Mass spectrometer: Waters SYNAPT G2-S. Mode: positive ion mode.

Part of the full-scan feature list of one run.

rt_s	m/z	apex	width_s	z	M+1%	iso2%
613	359.109	2.5e2	23	-	-	-
618	383.315	1.7e3	12	-	-	-
618	362.926	1.3e3	131	-	-	-
618	213.111	1.1e3	220	-	-	-
618	384.846	5.0e2	59	-	-	-
618	149.108	4.9e2	135	-	-	-
618	631.274	3.8e2	28	-	-	-
618	148.112	3.7e2	99	-	-	-
618	300.786	3.5e2	21	-	-	-
618	304.301	3.5e2	48	-	-	-
618	681.273	2.4e2	23	-	-	-
618	198.128	1.8e2	23	-	-	-
621	216.128	5.4e2	100	-	-	-
621	245.135	4.4e2	64	-	-	-
621	377.213	4.3e2	61	-	-	-
621	167.080	2.8e2	36	-	-	-
621	672.770	2.7e2	28	-	-	-
621	164.128	2.6e2	56	-	-	-
621	206.128	2.6e2	31	-	-	-
621	122.072	2.4e2	92	-	-	-
621	724.777	2.2e2	43	-	-	-
626	179.064	1.2e3	156	1	12	-
626	315.178	7.9e2	243	-	-	-
626	342.860	4.2e2	24	-	-	-
626	127.087	4.0e2	52	-	-	-
626	257.101	3.7e2	39	-	-	-
626	498.898	3.6e2	67	-	-	-
626	386.843	2.6e2	75	-	-	-
626	132.081	2.4e2	49	-	-	-
626	163.088	2.1e2	31	-	-	-
630	524.357	1.5e3	23	-	-	-
630	376.218	4.6e2	75	-	-	-
630	343.172	3.8e2	51	-	-	-
630	430.391	3.6e2	28	-	-	-
630	705.126	3.3e2	33	-	-	-
630	162.113	3.2e2	72	-	-	-
630	520.821	2.4e2	48	-	-	-
633	136.087	6.7e2	41	-	-	-
633	370.868	4.6e2	64	-	-	-
633	241.105	3.3e2	72	-	-	-
633	153.113	3.0e2	60	-	-	-
633	201.112	3.0e2	72	-	-	-
633	204.149	3.0e2	31	-	-	-
633	461.140	2.4e2	36	-	-	-
633	284.330	2.4e2	48	-	-	-
633	164.082	2.2e2	52	-	-	-
638	393.298	1.4e3	20	-	-	-
638	351.101	8.8e2	24	-	-	-
638	245.100	8.8e2	255	-	-	-
638	139.123	5.8e2	51	-	-	-
638	318.125	5.2e2	84	-	-	-
638	302.078	4.0e2	216	-	-	-
638	400.217	3.6e2	31	-	-	-
638	204.125	3.4e2	79	-	-	-
638	366.243	2.5e2	24	-	-	-
638	417.117	2.3e2	92	-	-	-
641	247.165	6.6e2	31	-	-	-
641	465.172	5.2e2	84	-	-	-
641	231.121	5.1e2	108	-	-	-
641	178.123	4.8e2	92	-	-	-
641	366.139	4.2e2	36	-	-	-
641	274.172	3.6e2	97	-	-	-
641	361.242	3.5e2	36	-	-	-
641	175.098	3.3e2	128	-	-	-
641	334.097	2.1e2	56	-	-	-
646	633.111	2.8e3	16	-	-	-
646	215.126	2.4e3	256	-	-	-
646	638.215	2.3e3	13	-	-	-
646	553.379	1.2e3	23	-	-	-
646	305.159	3.8e2	56	-	-	-
646	313.235	3.7e2	39	-	-	-
646	356.193	2.5e2	43	-	-	-
646	285.130	2.5e2	44	-	-	-
646	181.073	2.3e2	80	-	-	-
646	193.110	2.0e2	24	-	-	-
646	126.112	1.9e2	28	-	-	-
646	786.827	1.9e2	36	-	-	-
646	162.129	1.7e2	33	-	-	-
649	138.103	1.2e3	230	-	-	-
649	274.098	3.7e2	79	-	-	-
649	396.872	3.4e2	48	-	-	-
649	138.092	2.3e2	39	-	-	-
654	241.178	4.5e2	48	-	-	-
654	199.095	3.2e2	52	-	-	-
654	229.106	2.8e2	87	-	-	-
654	630.788	2.8e2	28	-	-	-
654	182.129	2.3e2	24	-	-	-
654	337.236	2.2e2	64	-	-	-
654	178.097	2.1e2	48	-	-	-
654	309.205	1.9e2	31	-	-	-
657	457.271	2.5e3	20	1	30	-
657	441.297	1.8e3	20	1	34	-
657	122.097	1.2e3	207	-	-	-
657	120.081	3.9e2	44	-	-	-
657	304.300	3.3e2	39	-	-	-
657	262.181	3.2e2	56	-	-	-
657	245.138	3.2e2	67	-	-	-
657	454.832	3.2e2	33	-	-	-
657	172.113	2.7e2	48	-	-	-
657	565.237	2.5e2	68	-	-	-
657	621.272	2.4e2	60	-	-	-
657	200.185	2.3e2	64	-	-	-
661	509.202	4.2e2	24	-	-	-
661	245.115	3.2e2	116	-	-	-
661	317.049	2.0e2	24	-	-	-
666	213.148	8.7e2	52	-	-	-
666	229.068	5.9e2	48	-	-	-
666	367.150	4.5e2	24	-	-	-
666	383.124	4.1e2	28	-	-	-
666	126.087	3.4e2	52	-	-	-
666	294.938	3.3e2	56	-	-	-
666	181.116	2.8e2	36	-	-	-
666	251.047	2.3e2	31	-	-	-
666	168.139	2.1e2	49	-	-	-
666	271.116	2.0e2	33	-	-	-
666	758.725	1.6e2	28	-	-	-
669	449.197	3.1e2	48	-	-	-
669	266.843	3.1e2	111	-	-	-
669	167.093	2.6e2	33	-	-	-
669	178.159	2.4e2	28	-	-	-
669	824.721	1.9e2	28	-	-	-
669	672.768	1.8e2	23	-	-	-
674	233.081	6.6e2	28	-	-	-
674	332.330	6.0e2	151	-	-	-
674	151.124	5.8e2	31	-	-	-
674	452.833	5.1e2	95	-	-	-
674	178.134	3.8e2	100	-	-	-
674	163.124	3.5e2	190	-	-	-
674	373.220	2.6e2	67	-	-	-
674	118.065	2.5e2	39	-	-	-
674	173.107	2.4e2	36	-	-	-
674	705.128	2.4e2	24	-	-	-
674	336.126	1.8e2	52	-	-	-
674	438.855	1.7e2	44	-	-	-
677	215.090	7.1e2	59	-	-	-
677	220.145	2.1e2	67	-	-	-
682	189.113	6.0e2	140	-	-	-
682	181.096	3.4e2	115	-	-	-
682	277.106	3.1e2	95	-	-	-
682	468.804	2.8e2	64	-	-	-
682	202.134	2.8e2	36	-	-	-
682	329.230	2.7e2	83	-	-	-
682	205.145	2.2e2	59	-	-	-
682	222.850	1.9e2	20	-	-	-
682	718.843	1.6e2	35	-	-	-
685	333.095	1.3e3	210	-	-	-
685	147.093	5.3e2	77	-	-	-
685	352.103	3.9e2	154	-	-	-
685	191.131	3.5e2	51	-	-	-
685	269.134	2.3e2	36	-	-	-
689	136.022	5.8e2	115	-	-	-
689	359.203	4.4e2	36	-	-	-
689	181.112	4.0e2	33	-	-	-
689	150.977	3.6e2	210	-	-	-
689	734.817	3.0e2	16	-	-	-
689	231.100	2.7e2	80	-	-	-
689	380.900	1.9e2	24	-	-	-
693	276.871	4.8e2	56	-	-	-
693	698.771	4.2e2	28	-	-	-
693	376.259	3.1e2	48	-	-	-
693	166.134	3.0e2	171	-	-	-
693	231.125	2.9e2	36	-	-	-
693	126.112	2.6e2	72	-	-	-
693	305.100	2.4e2	95	-	-	-
693	420.889	2.2e2	56	-	-	-
697	175.132	6.2e2	232	-	-	-
697	384.844	4.9e2	64	-	-	-
697	682.804	4.4e2	24	-	-	-
697	834.735	3.2e2	28	-	-	-
697	247.168	3.2e2	24	-	-	-
697	356.193	3.1e2	21	-	-	-
697	255.978	2.6e2	52	-	-	-
697	184.113	2.4e2	47	-	-	-
697	616.809	2.3e2	75	-	-	-
697	140.070	2.0e2	20	-	-	-
702	373.120	1.0e3	41	-	-	-
702	357.148	9.2e2	47	-	-	-
702	779.149	7.4e2	16	-	-	-
702	758.220	4.8e2	23	-	-	-
702	759.224	4.5e2	16	-	-	-
702	166.111	4.3e2	103	-	-	-
702	750.776	4.1e2	23	-	-	-
702	760.218	3.8e2	20	-	-	-
702	174.082	3.6e2	56	-	-	-
702	426.824	3.5e2	95	-	-	-
702	174.103	3.3e2	24	-	-	-
702	313.161	2.6e2	90	-	-	-
702	468.809	2.5e2	33	-	-	-
702	509.097	2.4e2	24	-	-	-
705	781.149	5.7e2	20	-	-	-
705	389.094	5.6e2	41	-	-	-
705	734.807	5.5e2	123	-	-	-
705	285.129	4.2e2	20	-	-	-
705	782.732	3.7e2	115	-	-	-
705	425.131	3.2e2	28	-	-	-
705	274.169	3.1e2	16	-	-	-
705	572.834	2.9e2	28	-	-	-
705	126.091	2.3e2	71	-	-	-
705	181.118	2.1e2	20	-	-	-
710	698.763	4.9e2	44	-	-	-
710	355.154	4.2e2	16	-	-	-
710	401.142	3.2e2	44	-	-	-
710	216.126	3.0e2	72	-	-	-
710	191.093	3.0e2	24	-	-	-
710	208.144	2.3e2	56	-	-	-
710	126.087	2.3e2	36	-	-	-
710	637.245	2.0e2	20	-	-	-
710	742.753	1.4e2	31	-	-	-
713	133.077	4.4e2	156	-	-	-
713	371.128	3.4e2	20	-	-	-
713	164.144	2.8e2	147	-	-	-
713	282.279	2.7e2	60	-	-	-
713	143.959	2.5e2	64	-	-	-
713	360.362	2.4e2	41	-	-	-
713	149.071	2.4e2	28	-	-	-
713	377.178	2.0e2	44	-	-	-
713	658.794	1.8e2	33	-	-	-
713	149.090	1.7e2	33	-	-	-
713	176.081	1.3e2	44	-	-	-
717	137.108	1.0e3	202	-	-	-
717	326.888	7.2e2	47	-	-	-
717	441.108	3.1e2	44	-	-	-
717	262.181	2.8e2	36	-	-	-
717	470.805	2.7e2	36	-	-	-
717	174.091	2.6e2	87	-	-	-
717	165.048	2.5e2	75	-	-	-
717	399.249	2.3e2	77	-	-	-
717	192.139	2.2e2	36	-	-	-
721	165.139	3.7e2	183	-	-	-
721	377.211	3.3e2	39	-	-	-
721	266.841	3.3e2	47	-	-	-
721	220.109	2.8e2	39	-	-	-
721	287.147	2.7e2	83	-	-	-
721	438.857	2.7e2	39	-	-	-
721	588.812	2.5e2	48	-	-	-
721	639.262	2.4e2	47	-	-	-
721	259.080	2.0e2	31	-	-	-
721	167.102	1.8e2	31	-	-	-
725	153.103	6.6e2	36	-	-	-
725	151.098	4.5e2	51	-	-	-
725	216.128	4.2e2	92	-	-	-
725	166.109	4.1e2	41	-	-	-
725	135.092	4.0e2	172	-	-	-
725	688.743	2.3e2	44	-	-	-
725	308.206	2.3e2	60	-	-	-
725	294.942	2.3e2	16	-	-	-
725	256.263	2.1e2	39	-	-	-
729	719.522	3.9e2	16	-	-	-
729	612.185	3.5e2	75	-	-	-
729	650.847	3.4e2	44	-	-	-
729	152.080	2.9e2	24	-	-	-
729	178.135	2.7e2	36	-	-	-
729	373.219	2.0e2	36	-	-	-
729	192.911	1.9e2	56	-	-	-
733	318.122	3.9e2	39	-	-	-
733	152.108	3.2e2	147	-	-	-
733	317.050	3.0e2	44	-	-	-
733	167.093	2.6e2	52	-	-	-
738	123.092	1.7e3	235	-	-	-
738	436.858	5.5e2	191	-	-	-
738	139.087	5.2e2	112	-	-	-
738	402.355	5.0e2	44	-	-	-
738	740.754	4.2e2	59	-	-	-
738	761.576	3.9e2	31	-	-	-
738	164.107	3.8e2	87	-	-	-
738	182.130	3.0e2	62	-	-	-
738	382.320	2.8e2	51	-	-	-
738	177.102	2.7e2	84	-	-	-
738	177.139	2.5e2	72	-	-	-
738	202.133	2.2e2	49	-	-	-
738	548.821	2.2e2	56	-	-	-
738	108.949	2.2e2	41	-	-	-
741	139.098	6.7e2	103	-	-	-
741	178.133	5.9e2	16	-	-	-
741	226.160	5.1e2	28	-	-	-
741	329.194	3.2e2	75	-	-	-
741	595.234	3.2e2	31	-	-	-
741	761.565	3.1e2	44	-	-	-
741	192.113	2.9e2	123	-	-	-
741	175.123	2.9e2	31	-	-	-
741	205.144	2.4e2	28	-	-	-
741	153.139	2.4e2	39	-	-	-
741	831.686	2.2e2	39	-	-	-
744	182.191	3.5e2	116	-	-	-
744	391.158	2.7e2	24	-	-	-
744	313.232	2.3e2	31	-	-	-
744	463.875	1.9e2	20	-	-	-
749	233.078	7.2e2	183	-	-	-
749	286.952	3.7e2	99	-	-	-
749	168.140	3.2e2	64	-	-	-
749	274.099	2.8e2	24	-	-	-
749	113.072	2.4e2	43	-	-	-
753	389.095	4.6e2	16	-	-	-
753	221.142	2.8e2	20	-	-	-
753	313.165	2.7e2	59	-	-	-
753	617.248	2.0e2	24	-	-	-
753	826.711	2.0e2	28	-	-	-
757	125.108	1.9e3	239	-	-	-
757	274.169	5.5e2	51	-	-	-
757	802.803	4.0e2	64	-	-	-
757	430.390	3.3e2	56	-	-	-
757	421.231	2.3e2	31	-	-	-
757	262.180	2.1e2	41	-	-	-
757	572.830	2.1e2	23	-	-	-
757	289.154	2.0e2	44	-	-	-
761	494.813	6.2e2	24	-	-	-
761	331.209	6.0e2	243	-	-	-
761	236.169	5.7e2	60	-	-	-
761	179.119	4.3e2	131	-	-	-
761	356.191	4.2e2	60	-	-	-
761	192.150	2.9e2	20	-	-	-
761	205.109	2.7e2	44	-	-	-
761	156.042	2.5e2	41	-	-	-
761	204.113	2.3e2	56	-	-	-
765	377.121	1.1e3	207	-	-	-
765	152.119	7.0e2	220	-	-	-
765	280.097	5.5e2	60	-	-	-
765	161.108	4.6e2	219	-	-	-
765	166.951	4.1e2	51	-	-	-
765	100.076	3.0e2	28	-	-	-
765	415.153	2.9e2	24	-	-	-
765	239.149	2.6e2	36	-	-	-
765	358.836	2.2e2	44	-	-	-
769	289.068	7.6e2	167	-	-	-
769	354.285	7.5e2	136	-	-	-
769	176.119	7.1e2	71	-	-	-
769	509.200	3.5e2	28	-	-	-
769	259.154	3.5e2	80	-	-	-
769	611.189	3.5e2	56	-	-	-
769	140.083	3.0e2	28	-	-	-
769	173.109	2.6e2	20	-	-	-
769	143.960	2.6e2	39	-	-	-
769	303.142	2.1e2	24	-	-	-
769	327.383	2.1e2	64	-	-	-
772	125.083	2.9e3	243	-	-	-
772	218.109	7.5e2	56	-	-	-
772	130.066	4.9e2	84	-	-	-
772	337.235	3.0e2	69	-	-	-
772	325.272	2.8e2	36	-	-	-
772	363.104	2.7e2	28	-	-	-
777	179.064	1.3e3	91	-	-	-
777	259.116	4.4e2	72	-	-	-
777	355.285	4.0e2	123	-	-	-
777	203.129	3.7e2	63	-	-	-
777	261.074	3.7e2	23	-	-	-
777	305.155	3.3e2	44	-	-	-
777	121.077	2.6e2	60	-	-	-
777	204.148	2.5e2	28	-	-	-
780	111.092	1.2e3	235	-	-	-
780	429.241	1.1e3	35	-	-	-
780	150.103	9.3e2	239	-	-	-
780	326.378	7.7e2	128	-	-	-
780	483.179	7.5e2	23	-	-	-
780	220.114	4.5e2	59	-	-	-
780	505.167	4.4e2	43	-	-	-
780	103.076	4.3e2	163	-	-	-
780	467.205	4.0e2	20	-	-	-
780	191.118	3.9e2	24	-	-	-
780	141.103	3.4e2	162	-	-	-
780	153.114	3.2e2	108	-	-	-
780	174.090	2.9e2	48	-	-	-
780	565.236	2.8e2	21	-	-	-
780	181.135	2.4e2	80	-	-	-
785	301.163	8.0e2	32	-	-	-
785	271.152	7.6e2	247	-	-	-
785	191.129	5.7e2	48	-	-	-
785	190.134	4.1e2	144	-	-	-
785	182.129	4.0e2	25	-	-	-
785	304.301	3.9e2	75	-	-	-
785	465.167	3.1e2	28	-	-	-
785	277.106	3.0e2	36	-	-	-
785	401.144	2.9e2	52	-	-	-
785	751.793	2.3e2	23	-	-	-
789	247.167	3.3e3	28	-	-	-
789	273.167	2.1e3	243	-	-	-
789	107.061	8.2e2	23	-	-	-
789	382.315	5.1e2	40	-	-	-
789	207.124	4.9e2	28	-	-	-
789	194.129	4.0e2	88	-	-	-
789	549.194	3.8e2	143	-	-	-
789	295.167	3.7e2	15	-	-	-
789	166.109	3.6e2	43	-	-	-
789	188.119	3.5e2	77	-	-	-
789	157.084	3.1e2	40	-	-	-
789	631.271	3.0e2	35	-	-	-
789	150.091	3.0e2	112	-	-	-
789	154.098	2.9e2	95	-	-	-
789	273.131	2.8e2	28	-	-	-
793	146.981	2.7e3	20	-	-	-
793	375.214	2.0e3	239	1	23	-
793	164.129	1.1e3	28	-	-	-
793	557.096	1.1e3	28	-	-	-
793	290.075	9.7e2	136	-	-	-
793	109.077	9.7e2	135	-	-	-
793	178.123	8.1e2	15	-	-	-
793	177.114	8.1e2	59	-	-	-
793	421.147	7.6e2	239	-	-	-
793	292.072	7.2e2	15	-	-	-
793	123.941	6.1e2	15	-	-	-
793	168.113	5.4e2	40	-	-	-
